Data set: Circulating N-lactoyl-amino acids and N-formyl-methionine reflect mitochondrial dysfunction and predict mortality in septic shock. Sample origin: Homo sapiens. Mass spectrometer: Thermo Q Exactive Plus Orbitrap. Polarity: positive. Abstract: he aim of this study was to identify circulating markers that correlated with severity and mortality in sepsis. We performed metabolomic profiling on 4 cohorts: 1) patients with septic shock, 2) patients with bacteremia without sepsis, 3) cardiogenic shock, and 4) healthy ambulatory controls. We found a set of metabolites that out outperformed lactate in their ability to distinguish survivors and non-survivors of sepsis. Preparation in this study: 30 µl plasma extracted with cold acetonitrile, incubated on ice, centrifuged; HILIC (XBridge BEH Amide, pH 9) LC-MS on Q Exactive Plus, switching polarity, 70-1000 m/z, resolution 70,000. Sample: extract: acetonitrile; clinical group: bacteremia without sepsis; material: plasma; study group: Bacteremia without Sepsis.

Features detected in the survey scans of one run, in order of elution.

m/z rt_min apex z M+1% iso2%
124.334 2.27 4.8e4 - - -
341.251 2.27 4.8e4 - - -
109.101 2.27 4.7e4 - - -
115.095 2.27 4.3e4 - - -
580.409 2.29 4.3e5 1 31 -
330.264 2.29 1.0e5 - - -
504.099 2.29 6.7e4 - - -
973.624 2.29 5.5e4 - - -
169.170 2.29 5.0e4 - - -
257.303 2.29 3.4e4 - - -
991.672 2.31 8.2e5 1 56 17
496.302 2.31 6.7e5 1 22 -
578.392 2.31 6.5e5 1 33 -
496.310 2.31 6.4e5 - - -
104.107 2.31 3.7e5 - - -
527.296 2.31 3.3e5 - - -
528.309 2.31 3.0e5 1 41 -
241.093 2.31 1.6e5 - - -
269.059 2.31 1.3e5 - - -
388.306 2.31 1.3e5 - - -
127.087 2.31 1.2e5 - - -
307.029 2.31 1.1e5 - - -
317.056 2.31 7.6e4 - - -
442.353 2.31 6.3e4 - - -
483.061 2.31 6.0e4 - - -
259.177 2.31 5.7e4 - - -
212.165 2.31 4.7e4 - - -
185.076 2.31 4.7e4 - - -
456.190 2.31 3.7e4 - - -
80.050 2.33 4.4e5 - - -
183.113 2.33 2.8e5 - - -
130.086 2.33 1.3e5 - - -
989.655 2.33 9.9e4 1 66 -
387.293 2.33 6.8e4 - - -
194.081 2.33 5.1e4 - - -
327.008 2.33 4.9e4 - - -
999.637 2.33 3.6e4 - - -
116.071 2.35 3.9e5 - - -
502.084 2.35 7.7e4 - - -
147.003 2.35 7.6e4 - - -
